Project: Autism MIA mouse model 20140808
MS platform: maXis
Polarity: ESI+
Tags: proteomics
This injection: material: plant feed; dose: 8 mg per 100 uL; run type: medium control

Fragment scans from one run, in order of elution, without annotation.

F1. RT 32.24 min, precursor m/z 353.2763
99.0617: 52
161.9630: 38
170.9929: 48
171.0658: 54
181.1206: 43
193.0759: 41
199.1449: 44
212.0597: 54
220.9382: 39
259.0090: 41
264.2496: 55
272.1679: 48
279.0058: 50
285.2798: 38
292.1605: 41
302.8602: 46
307.1047: 42
313.2866: 41
314.2845: 38
316.6690: 47
320.9020: 41
328.2332: 40
329.8965: 52
331.2127: 42
331.2999: 100
332.3032: 42
335.2974: 41
351.2468: 81

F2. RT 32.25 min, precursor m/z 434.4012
93.9430: 43
98.0665: 55
117.0909: 53
129.9065: 38
136.0877: 42
137.0627: 76
138.0612: 73
184.0779: 54
195.0931: 38
233.0738: 39
242.1639: 58
260.2236: 38
276.9399: 38
299.1473: 50
300.1147: 44
334.9999: 42
337.1940: 38
339.2321: 43
367.2487: 71
373.3170: 43
385.3013: 38
389.3430: 100
390.3449: 56
392.2193: 47
406.1190: 49
409.2715: 48
410.2056: 43
415.0052: 47

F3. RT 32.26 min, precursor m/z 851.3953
184.0749: 100
186.0793: 24
205.1967: 26
207.1015: 26
228.9986: 24
234.9968: 26
244.8236: 25
279.1288: 24
367.2509: 24
437.1931: 40
438.2261: 26
440.2019: 22
442.1361: 30
480.3455: 28
484.3993: 24
499.1926: 24
534.1940: 25
567.1038: 31
582.6641: 27
681.5337: 24
714.8881: 30
715.2498: 40
717.8746: 26
756.7289: 23
778.6670: 24
789.3484: 30
848.5103: 23
849.5291: 27

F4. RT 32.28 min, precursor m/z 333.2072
117.0671: 18
133.0628: 22
171.0318: 20
175.0873: 27
193.1283: 13
195.0985: 45
207.0991: 24
212.1377: 25
235.1307: 18
252.7634: 25
253.0734: 22
267.9904: 25
284.0145: 20
286.0628: 24
290.8935: 16
294.9170: 12
295.1322: 17
297.0419: 22
297.8446: 28
307.0382: 21
310.9119: 14
315.1910: 17
317.2141: 23
318.3344: 16
331.1571: 22
331.1805: 19
331.2233: 16
333.2024: 100

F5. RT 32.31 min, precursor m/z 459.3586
121.0669: 29
171.0110: 27
187.1660: 28
195.1152: 34
203.1985: 26
204.1722: 37
205.1918: 29
214.9628: 28
263.0577: 29
295.0844: 26
295.9632: 30
318.0755: 27
321.0051: 27
331.2632: 32
341.2316: 42
370.8772: 34
381.7879: 31
382.1533: 27
391.1798: 38
392.9914: 56
393.0703: 43
411.0123: 67
422.8084: 33
432.7345: 34
439.3381: 27
447.0970: 27
448.9704: 32
459.3543: 100

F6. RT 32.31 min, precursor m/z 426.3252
148.8155: 40
149.0485: 49
175.1531: 34
229.2302: 48
242.1513: 34
244.0336: 37
250.1299: 53
252.8773: 46
270.2711: 37
288.9260: 38
313.2180: 47
346.0346: 44
356.1300: 38
360.3764: 39
365.1392: 100
371.2023: 39
373.2053: 38
390.9871: 50
392.1560: 35
405.8021: 35
411.3864: 44
412.7065: 39
414.6848: 50
419.1759: 35
421.2190: 39
423.2894: 39
424.2592: 35
424.3763: 44

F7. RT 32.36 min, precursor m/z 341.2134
134.0995: 57
149.1239: 56
191.1131: 51
193.1035: 51
210.0860: 49
216.8830: 51
229.1188: 44
240.0944: 66
240.2300: 46
241.0723: 68
243.8659: 68
244.1331: 49
247.1349: 44
251.2952: 100
262.1102: 46
268.0751: 57
299.0164: 58
299.1436: 58
300.9109: 54
305.2461: 52
323.1826: 44
323.2291: 99
325.2562: 53
327.2032: 63
329.1309: 72
339.1286: 65
339.2092: 66
339.3026: 63

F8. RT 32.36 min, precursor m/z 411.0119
159.1153: 24
185.0902: 25
186.9103: 33
205.1938: 27
213.0019: 26
227.1571: 29
246.1416: 25
258.1900: 25
288.2604: 24
298.7825: 29
300.9006: 23
311.1926: 27
323.2218: 37
326.2326: 24
333.8420: 26
341.2341: 82
349.6849: 27
359.2440: 44
361.2114: 39
363.2366: 24
366.2336: 24
369.8815: 25
371.1667: 100
372.0302: 26
385.0204: 30
386.0162: 28
392.2133: 25
409.2230: 32

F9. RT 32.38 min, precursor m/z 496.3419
98.9805: 30
104.1070: 35
118.9187: 27
125.0093: 34
134.9439: 26
184.0720: 100
224.0354: 35
237.0929: 28
289.1392: 28
312.8861: 37
334.8204: 33
345.6870: 31
359.8708: 29
361.7296: 33
364.1812: 30
366.1500: 27
406.1909: 27
419.2336: 26
426.3331: 32
437.1856: 29
446.3741: 36
452.6531: 31
470.8592: 32
471.3772: 27
475.1979: 27
480.4804: 30
494.3094: 43
496.3419: 65

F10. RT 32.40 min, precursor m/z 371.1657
97.0645: 59
107.0910: 69
109.1010: 48
135.1219: 55
161.1339: 50
202.0916: 45
263.0869: 51
283.2175: 49
293.1873: 49
296.7303: 58
305.0656: 48
312.3025: 44
325.0878: 53
325.3353: 64
327.3365: 49
328.2080: 70
329.2630: 48
331.3286: 44
340.2285: 47
343.2287: 54
347.2050: 45
349.1869: 48
350.8986: 52
351.2415: 57
360.1464: 57
360.6637: 46
367.2526: 49
369.3502: 100

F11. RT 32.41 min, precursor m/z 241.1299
86.0208: 80
110.1025: 94
111.0814: 62
141.9596: 72
171.1256: 63
177.1383: 74
191.0857: 72
195.1070: 78
195.9358: 77
198.1442: 63
202.9294: 72
206.1009: 88
209.1099: 83
210.1062: 77
210.1581: 69
212.1495: 92
213.1607: 74
215.8036: 75
216.1663: 86
217.1439: 78
219.0414: 60
219.1385: 100
221.0285: 62
221.9243: 83
222.9056: 62
223.1113: 72
226.0824: 60
239.1709: 66

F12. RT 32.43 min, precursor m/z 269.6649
50.0715: 58
98.0014: 47
104.1029: 43
120.9619: 38
149.0607: 38
155.0001: 51
156.9749: 51
163.1650: 44
175.1189: 47
179.9820: 45
192.9404: 53
194.9097: 47
200.1340: 50
207.9323: 47
212.1491: 41
213.1442: 53
215.1465: 60
216.1426: 38
221.1481: 100
229.0947: 50
242.8854: 52
244.9915: 38
252.9248: 46
253.9538: 39
257.9376: 50
266.7546: 51
267.1380: 58
267.1933: 43

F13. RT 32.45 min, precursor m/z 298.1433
111.1128: 41
131.0013: 31
142.0424: 32
158.9673: 26
175.9437: 26
179.1850: 28
181.1097: 44
191.1048: 32
194.9263: 31
196.8024: 28
201.1820: 32
210.9632: 30
213.0744: 32
229.0465: 38
231.1373: 33
244.1516: 26
247.0911: 26
250.9253: 36
251.0871: 45
256.1263: 27
257.2482: 29
265.1328: 33
279.2282: 28
281.2321: 32
281.2692: 34
284.1922: 26
285.1519: 34
298.1437: 100

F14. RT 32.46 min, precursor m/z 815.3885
124.9981: 23
145.1072: 17
184.0719: 100
185.0712: 20
279.0853: 17
315.0392: 17
338.0891: 18
350.7567: 17
360.0291: 27
364.1924: 17
377.0227: 28
446.4075: 21
501.7729: 18
511.2670: 18
550.4787: 20
555.3660: 20
603.3099: 19
617.5209: 22
660.8654: 18
664.3161: 25
680.3600: 16
695.3904: 21
739.6672: 24
745.1407: 19
812.9180: 18
813.4965: 19
813.6836: 32
815.3878: 75

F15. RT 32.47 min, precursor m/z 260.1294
51.9924: 29
102.9332: 35
107.0868: 26
118.9317: 26
140.9470: 27
154.9411: 26
162.9458: 29
164.9482: 29
174.0650: 35
174.0939: 33
180.9572: 26
189.0783: 32
190.0865: 34
191.0855: 26
195.0263: 23
198.9175: 23
198.9595: 25
202.1183: 51
216.1025: 27
218.1160: 100
226.1449: 25
228.9803: 41
232.1392: 31
235.9341: 31
245.0911: 27
254.9976: 32
258.2532: 26
260.1326: 54

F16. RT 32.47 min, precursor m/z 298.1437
95.0837: 82
112.0730: 65
129.9290: 82
158.1033: 100
158.9271: 88
166.0638: 93
169.1020: 84
172.8600: 79
173.1268: 84
175.0925: 100
180.0059: 91
184.0768: 70
186.9266: 68
214.9190: 67
227.1330: 65
239.1245: 65
239.2357: 82
239.2875: 89
247.0848: 68
248.9394: 79
249.1243: 84
249.9129: 89
255.1628: 100
256.2919: 70
258.0461: 68
267.9089: 74
273.0904: 82
276.9363: 75

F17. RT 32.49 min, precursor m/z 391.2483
76.9065: 13
133.0330: 11
149.0250: 14
166.0562: 11
167.0907: 13
223.1254: 11
232.0424: 17
236.0284: 11
238.1568: 13
279.0290: 13
299.9010: 14
310.8314: 11
321.0801: 14
331.0099: 11
340.7605: 12
343.1880: 11
346.0310: 12
347.2197: 12
355.0312: 14
358.3745: 13
359.8595: 15
361.8733: 13
369.0710: 11
373.9012: 11
387.2482: 13
388.2593: 11
389.2430: 11
391.2443: 100

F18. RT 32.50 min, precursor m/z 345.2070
67.9431: 30
103.0564: 43
118.9296: 39
172.1209: 36
177.0059: 37
192.9598: 36
194.0194: 30
203.0512: 52
203.8796: 30
223.2085: 31
250.1300: 47
253.7764: 100
254.1917: 37
260.8109: 32
262.9384: 33
266.1443: 34
287.0529: 31
307.2580: 31
308.2664: 35
310.1620: 33
317.6678: 35
330.0047: 34
331.8899: 34
332.8508: 43
334.0784: 48
336.2559: 42
339.2825: 42
345.2052: 80

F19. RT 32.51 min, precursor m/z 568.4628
100.0758: 18
104.1064: 80
105.1046: 21
126.0544: 17
162.9466: 25
169.0845: 48
169.1047: 18
171.1411: 18
200.9762: 19
286.1033: 18
290.1681: 17
297.1621: 28
298.1709: 18
298.3104: 53
299.3165: 28
316.6795: 23
316.9875: 17
360.9846: 18
413.3089: 20
414.8063: 25
416.6759: 24
423.7560: 17
504.3437: 34
526.2614: 19
554.9069: 23
557.2567: 18
566.3113: 41
568.4556: 100

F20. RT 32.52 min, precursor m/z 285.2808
63.0947: 32
89.0332: 34
139.0386: 22
166.9416: 20
167.1447: 20
183.0986: 29
187.1715: 18
198.9708: 20
201.1736: 27
202.1990: 18
210.0225: 21
211.0470: 35
213.9493: 21
225.8909: 28
235.8877: 18
238.8817: 26
242.9567: 29
251.9136: 32
255.0104: 25
257.1652: 35
262.7385: 26
263.1029: 27
266.1150: 18
267.2713: 24
268.2676: 23
269.9312: 26
281.0559: 29
285.2787: 100

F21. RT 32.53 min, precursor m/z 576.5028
104.1171: 45
149.1238: 49
184.0661: 44
202.1170: 50
220.1701: 52
221.0948: 66
259.1785: 54
298.3095: 100
299.3103: 48
300.1800: 50
316.3206: 53
342.8528: 47
396.7699: 45
414.7496: 57
415.2480: 56
417.3704: 45
417.8419: 46
435.1791: 46
436.8362: 51
442.7549: 46
444.7786: 58
451.7563: 48
522.3589: 45
533.2471: 48
534.1109: 45
538.7682: 50
567.3970: 49
573.4489: 47

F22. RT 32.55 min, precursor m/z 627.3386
143.1253: 23
184.1009: 36
185.0905: 25
192.9567: 21
217.0351: 27
244.0519: 30
278.1521: 21
316.9906: 25
337.1823: 22
341.3366: 26
345.2207: 22
375.6525: 21
391.1675: 23
407.2292: 22
433.7856: 22
439.7420: 23
447.2701: 56
448.3001: 22
458.2042: 21
467.2859: 23
513.3508: 24
534.6251: 25
540.8377: 25
576.2043: 23
577.5419: 23
580.7968: 25
607.4248: 27
627.3354: 100

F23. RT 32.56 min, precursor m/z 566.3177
104.1072: 69
106.0743: 27
152.0557: 29
156.0987: 24
162.9454: 41
184.0739: 43
198.9770: 33
206.0946: 25
227.0907: 22
234.0884: 23
254.0199: 28
272.2722: 28
290.1642: 24
298.3122: 28
401.1749: 23
422.2885: 24
422.5092: 31
427.9723: 29
435.2226: 30
462.7408: 27
475.2171: 59
476.2140: 27
482.3122: 26
482.3496: 23
520.2548: 23
520.7948: 27
562.8365: 24
566.3120: 100

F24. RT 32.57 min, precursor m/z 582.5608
88.9749: 17
104.1067: 17
130.9192: 22
151.1267: 21
184.1710: 100
185.0761: 17
185.1683: 22
235.0449: 20
252.1941: 18
285.2690: 22
347.1745: 24
360.7232: 22
383.3667: 19
398.2602: 17
421.2305: 25
440.7684: 18
449.3195: 20
474.5598: 22
481.7707: 24
482.3559: 18
501.8032: 21
508.3382: 24
508.7463: 21
530.9292: 23
552.5096: 24
577.5081: 21
580.2933: 17
582.5577: 98

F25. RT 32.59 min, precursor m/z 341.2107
110.0126: 66
149.0945: 69
159.0097: 59
162.0919: 87
186.1223: 90
208.1385: 76
211.0583: 69
232.1178: 79
251.1215: 60
275.1978: 90
291.0188: 77
294.6947: 60
300.3278: 77
302.7350: 71
305.6802: 63
306.0628: 63
306.0907: 69
313.6583: 67
316.1165: 76
317.7241: 87
319.1686: 70
322.1497: 61
323.1857: 63
338.2057: 71
339.1916: 81
339.2857: 64
339.3479: 74
341.2096: 100

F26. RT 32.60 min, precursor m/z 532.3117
89.9042: 36
96.0442: 33
202.0347: 36
219.1823: 32
222.0834: 36
223.0596: 31
230.2066: 37
254.9942: 34
264.2685: 39
313.2739: 45
315.2861: 32
334.9363: 36
335.1075: 34
366.0847: 36
400.4863: 30
422.2560: 34
430.1520: 36
443.7593: 30
457.2043: 38
480.7282: 41
486.7387: 32
490.2863: 34
495.8377: 34
511.1271: 38
511.2935: 30
512.8237: 32
529.3176: 31
532.3048: 100

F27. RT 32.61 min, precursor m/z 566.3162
83.9415: 40
104.1083: 36
130.9968: 32
132.0644: 35
136.9359: 34
162.9530: 44
184.0775: 85
185.0794: 37
202.1277: 32
259.9508: 33
272.1579: 39
300.7730: 32
420.1911: 59
424.7739: 32
448.2502: 34
453.2287: 43
475.2123: 96
486.2349: 39
498.5082: 34
518.2538: 59
519.2682: 38
520.3058: 32
538.3068: 32
540.3253: 35
540.8062: 34
563.2625: 35
563.3536: 42
566.3093: 100

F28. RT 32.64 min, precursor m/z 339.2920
95.0838: 51
121.1019: 39
155.0050: 60
160.1103: 40
181.1633: 47
182.9963: 48
191.0388: 81
207.2015: 47
220.1730: 63
222.9678: 47
228.9769: 56
235.1673: 45
243.0249: 59
259.0600: 55
268.9159: 69
274.2256: 36
278.0430: 45
278.8993: 40
280.1296: 43
286.1604: 47
290.6833: 43
302.3237: 51
319.9049: 87
323.2254: 41
337.0622: 43
337.1572: 49
337.2221: 63
337.2315: 100

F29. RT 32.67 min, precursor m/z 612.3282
104.1028: 29
146.9843: 33
176.9951: 27
180.0752: 32
186.0627: 27
226.9561: 31
267.2613: 34
281.2357: 34
304.9540: 36
333.2097: 33
385.1918: 33
445.8065: 29
448.2245: 28
458.7495: 31
475.2494: 36
477.2721: 34
480.3055: 29
485.2613: 60
485.2933: 39
488.7507: 27
515.2410: 32
522.3578: 43
530.2746: 27
544.2430: 34
544.3370: 100
573.2531: 29
610.0559: 28
612.3258: 30

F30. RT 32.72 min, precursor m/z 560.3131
104.1063: 26
136.9428: 23
184.0744: 29
196.1472: 26
214.1121: 24
219.8249: 24
221.0711: 28
260.0597: 24
334.0927: 23
362.6605: 25
394.2383: 23
417.3012: 26
421.3333: 25
435.2537: 32
437.7427: 23
438.2173: 23
457.7066: 43
469.4960: 28
475.2197: 46
495.5946: 23
504.3736: 24
518.2664: 37
522.3516: 25
540.3110: 24
540.8798: 25
552.8191: 27
557.2377: 23
560.3109: 100

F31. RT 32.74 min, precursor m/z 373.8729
79.0510: 57
104.1040: 97
125.0093: 57
137.0057: 66
158.0358: 62
162.9643: 52
181.0349: 76
233.9520: 52
241.1047: 58
245.0289: 56
281.8901: 60
309.1399: 48
322.2536: 52
325.0804: 53
329.7265: 47
331.1981: 51
333.2718: 48
334.9018: 47
335.1953: 47
342.3042: 60
353.1038: 47
353.1561: 52
354.0978: 48
355.1474: 61
369.0137: 51
371.1602: 100

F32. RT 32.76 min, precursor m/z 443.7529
104.1074: 55
109.0988: 32
111.1212: 34
129.0735: 36
136.9312: 29
158.0408: 55
184.0735: 59
198.9694: 28
210.9760: 28
228.9743: 29
239.9650: 36
261.2286: 27
265.2507: 27
271.1678: 35
281.1544: 71
281.3008: 31
290.1645: 100
296.0559: 37
347.0602: 30
351.1369: 28
368.8838: 34
376.6907: 28
401.1679: 51
419.1769: 27
424.2611: 29
426.3124: 37
441.2579: 33
442.1972: 44

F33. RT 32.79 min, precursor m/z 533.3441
104.1055: 24
122.1064: 16
137.0941: 15
184.0708: 43
214.0626: 17
240.1025: 14
281.1924: 14
300.2314: 14
330.1309: 15
340.2884: 14
356.1899: 17
362.6755: 17
379.3316: 15
390.3893: 14
400.3313: 14
403.9889: 17
429.9130: 18
438.2088: 16
447.7026: 14
485.7741: 16
500.7574: 14
504.3403: 23
505.3432: 30
506.3343: 15
522.3517: 27
523.7819: 15
531.3490: 17
533.3436: 100

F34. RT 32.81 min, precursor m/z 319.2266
97.0703: 48
131.0036: 34
136.9311: 55
145.1011: 39
150.0969: 34
182.9936: 43
185.1025: 29
193.0011: 34
200.9563: 33
201.1255: 35
203.0340: 33
214.0422: 32
225.1291: 31
227.0551: 31
234.9233: 37
256.9035: 30
277.1514: 41
283.2038: 35
291.1954: 66
292.9630: 34
301.2017: 39
303.1576: 50
305.2354: 41
312.0350: 37
316.1415: 37
316.7182: 44
317.2144: 40
319.2267: 100

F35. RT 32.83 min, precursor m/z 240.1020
98.9686: 39
121.0625: 53
121.1107: 36
136.9242: 28
152.9615: 34
154.9431: 41
157.0721: 48
158.0933: 28
165.0402: 41
172.9438: 51
174.9873: 39
193.0979: 37
198.1356: 34
199.1167: 30
199.1981: 38
203.0228: 35
203.1022: 38
204.1450: 47
211.1279: 35
212.0595: 31
214.1572: 100
219.0206: 32
228.9081: 45

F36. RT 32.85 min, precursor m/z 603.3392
104.1074: 70
136.9288: 29
162.9460: 27
180.9581: 27
181.0294: 32
198.9689: 55
202.2527: 28
213.9783: 36
218.9765: 26
228.9773: 28
240.1098: 31
255.0025: 29
317.1114: 35
339.2189: 33
339.2883: 28
340.2238: 26
343.0808: 27
349.1234: 39
439.2547: 28
441.2878: 56
445.1987: 29
462.7416: 30
463.2295: 43
466.7162: 29
475.2167: 33
504.2724: 100
560.3069: 48
560.8066: 46

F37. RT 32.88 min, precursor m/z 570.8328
163.0150: 35
170.9979: 37
184.0714: 85
240.1006: 39
258.1100: 38
266.2155: 39
271.2103: 49
281.1544: 45
289.6938: 37
298.2772: 40
299.1056: 37
302.8945: 42
327.2261: 33
332.1650: 40
406.7400: 37
415.2964: 40
417.7279: 38
419.2618: 33
444.8581: 50
449.6702: 35
471.2689: 33
504.3557: 70
510.7319: 51
510.7858: 36
523.3906: 33
527.6948: 38
552.3334: 36
570.8282: 100

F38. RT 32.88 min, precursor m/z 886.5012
57.9554: 43
104.1053: 45
141.0840: 49
219.1383: 54
269.2290: 48
407.6591: 64
431.3040: 49
459.2531: 43
485.2710: 89
497.8731: 53
508.7605: 44
522.3354: 43
541.3240: 53
544.3371: 93
545.3364: 68
552.8143: 46
626.5341: 67
627.5332: 100
675.1560: 43
692.8154: 49
721.5715: 44
724.2720: 45
751.5446: 48
805.3593: 52
805.9294: 45
835.0810: 46
862.7922: 44
886.4897: 70

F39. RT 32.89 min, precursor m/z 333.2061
131.0082: 14
131.0856: 13
138.9917: 12
139.1723: 11
140.9849: 11
154.9431: 14
161.0252: 15
187.1062: 17
192.9846: 12
201.0157: 17
211.1106: 11
219.1178: 16
237.0408: 17
238.1353: 17
251.1187: 12
263.1130: 11
265.1328: 16
267.1933: 12
272.1119: 11
279.2316: 12
281.1693: 17
289.0004: 11
303.1508: 14
306.9024: 11
309.0980: 12
310.1537: 24
331.1866: 78
333.2047: 100

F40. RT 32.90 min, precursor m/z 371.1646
110.1046: 19
149.0267: 31
149.1409: 24
150.1369: 21
162.9415: 19
179.1744: 22
183.1363: 20
206.1236: 22
268.9583: 24
277.2157: 42
279.7969: 23
279.8401: 22
290.1580: 25
318.1891: 28
323.2756: 21
324.2705: 26
325.2921: 28
336.1682: 24
339.2181: 20
348.1333: 22
351.2535: 21
357.2119: 22
367.2574: 20
368.3682: 21
368.8832: 22
369.2009: 21
369.3455: 19
371.1616: 100

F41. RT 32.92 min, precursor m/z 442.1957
96.9255: 54
104.1172: 64
146.1202: 53
151.0758: 53
154.9394: 50
162.9479: 51
203.1391: 54
208.9747: 65
224.1099: 57
226.9534: 80
227.0553: 54
251.1125: 77
251.1346: 65
262.0974: 52
278.1476: 55
281.1550: 61
281.2471: 64
281.3028: 53
290.1642: 62
366.1470: 58
373.8782: 74
374.7017: 55
380.1848: 58
392.3020: 59
401.1640: 100
406.1830: 75
413.1878: 59
440.2602: 54

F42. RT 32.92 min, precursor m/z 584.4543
135.1219: 35
169.0868: 29
184.0735: 33
185.0741: 30
203.0739: 31
219.0588: 46
280.8026: 40
284.2930: 36
298.1745: 39
301.2217: 35
308.9443: 31
319.2225: 30
324.0486: 28
324.1131: 35
331.1620: 31
408.3505: 31
428.7679: 31
438.3093: 28
442.7468: 31
445.2782: 37
452.7886: 29
468.4843: 31
505.3483: 32
522.3569: 63
559.7059: 30
578.5999: 40
582.3651: 34
584.4521: 100

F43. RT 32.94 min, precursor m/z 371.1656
104.1151: 27
161.0076: 19
179.1372: 21
203.9393: 23
210.0341: 21
210.9633: 21
215.1817: 27
263.1997: 24
272.8474: 19
277.2137: 46
278.2155: 37
290.9005: 23
315.1488: 19
329.0191: 24
329.2247: 17
330.7892: 22
331.1583: 20
331.1981: 38
334.2347: 19
339.2216: 26
347.7462: 19
347.7892: 20
351.2562: 25
352.2549: 24
359.2787: 23
367.2531: 29
369.3551: 20
371.1618: 100

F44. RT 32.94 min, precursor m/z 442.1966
109.0345: 28
130.0697: 34
149.1239: 32
157.0423: 37
216.0725: 29
222.9828: 35
224.1128: 43
278.1463: 66
280.7259: 32
281.1593: 30
281.7866: 30
290.1607: 100
290.8903: 34
292.0652: 31
300.2903: 30
302.1698: 34
306.1433: 35
339.1599: 31
364.1166: 34
366.8658: 32
394.1635: 30
394.7916: 29
398.3285: 38
418.2242: 37
424.4338: 36
431.2713: 46
437.1980: 30
440.2616: 29

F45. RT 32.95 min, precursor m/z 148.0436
46.9398: 34
101.1111: 33
105.9559: 36
108.9016: 37
122.9629: 36
123.9644: 53
124.9626: 28
133.9591: 25
146.1139: 100

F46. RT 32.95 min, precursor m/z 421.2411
184.0730: 36
190.9674: 33
192.9543: 31
227.2021: 30
231.1374: 30
235.2071: 33
251.1250: 30
256.2156: 31
261.2233: 30
267.9221: 36
279.1519: 34
290.1651: 51
291.8579: 32
319.2202: 42
335.1876: 49
339.2239: 35
353.1911: 44
357.2345: 43
365.1611: 31
372.1956: 34
382.7369: 34
387.6906: 39
391.2126: 36
402.6990: 31
410.8018: 39
418.2649: 31
419.1837: 53
421.2387: 100

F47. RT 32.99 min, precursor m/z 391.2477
108.0916: 40
127.1488: 47
154.9407: 36
184.0715: 33
206.9841: 38
214.0831: 36
219.0590: 33
223.0778: 35
268.1598: 43
278.1442: 39
293.1880: 43
298.9820: 67
302.1440: 35
306.0424: 36
311.1435: 40
330.8905: 38
331.8464: 33
341.3115: 40
345.1215: 51
349.1818: 76
350.8738: 39
351.1705: 36
356.0363: 34
359.8821: 34
367.1804: 36
369.1704: 44
378.0779: 34
391.2474: 100

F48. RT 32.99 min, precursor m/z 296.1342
59.0401: 19
70.9563: 25
148.9782: 16
151.0437: 17
152.0601: 18
155.1141: 20
156.0419: 17
173.1060: 19
188.1043: 33
189.1030: 17
189.1221: 24
197.1151: 20
202.1223: 36
210.1696: 21
217.1532: 17
236.1934: 23
239.9219: 23
257.2560: 22
266.0891: 55
275.1850: 17
275.2556: 21
276.1989: 29
277.2155: 34
278.1447: 34
279.2416: 17
280.2363: 21
293.1948: 19
296.1325: 100

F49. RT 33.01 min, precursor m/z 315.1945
131.0038: 8
147.1125: 8
160.1055: 7
171.0815: 8
176.0944: 9
214.9107: 7
215.1411: 8
229.0856: 8
233.1391: 9
239.1987: 8
242.0650: 9
244.9856: 8
245.0510: 10
250.9331: 10
252.1633: 8
254.1190: 10
258.7563: 11
261.8176: 8
278.1528: 8
281.9005: 13
284.1960: 7
291.1111: 8
291.1994: 8
295.2181: 9
295.9088: 7
299.1922: 8
306.1784: 9
315.1912: 100

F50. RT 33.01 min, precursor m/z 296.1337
83.1000: 12
90.8745: 12
131.0903: 13
147.0710: 11
152.9174: 12
156.0424: 11
160.0753: 11
172.1028: 13
174.0915: 33
181.0699: 13
188.1077: 27
192.9572: 12
195.1766: 16
202.1199: 34
203.1365: 13
217.1540: 19
220.1143: 13
249.0745: 14
253.0896: 12
258.1744: 11
260.1628: 12
266.0927: 12
269.0892: 12
270.9194: 14
278.1528: 12
280.1071: 13
284.3201: 12
296.1303: 100

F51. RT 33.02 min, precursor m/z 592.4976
104.1071: 16
111.1381: 17
141.0748: 18
165.0967: 16
198.1807: 15
219.1746: 100
219.2025: 15
220.1794: 28
222.9266: 14
246.9446: 13
264.1237: 16
269.0729: 17
283.2780: 17
284.2957: 16
297.8760: 16
319.6564: 17
321.1731: 13
373.8824: 14
425.1886: 17
426.3171: 15
427.3855: 18
457.1629: 14
469.2513: 15
474.9687: 14
507.9632: 18
546.1390: 15
566.3276: 15
567.8337: 13
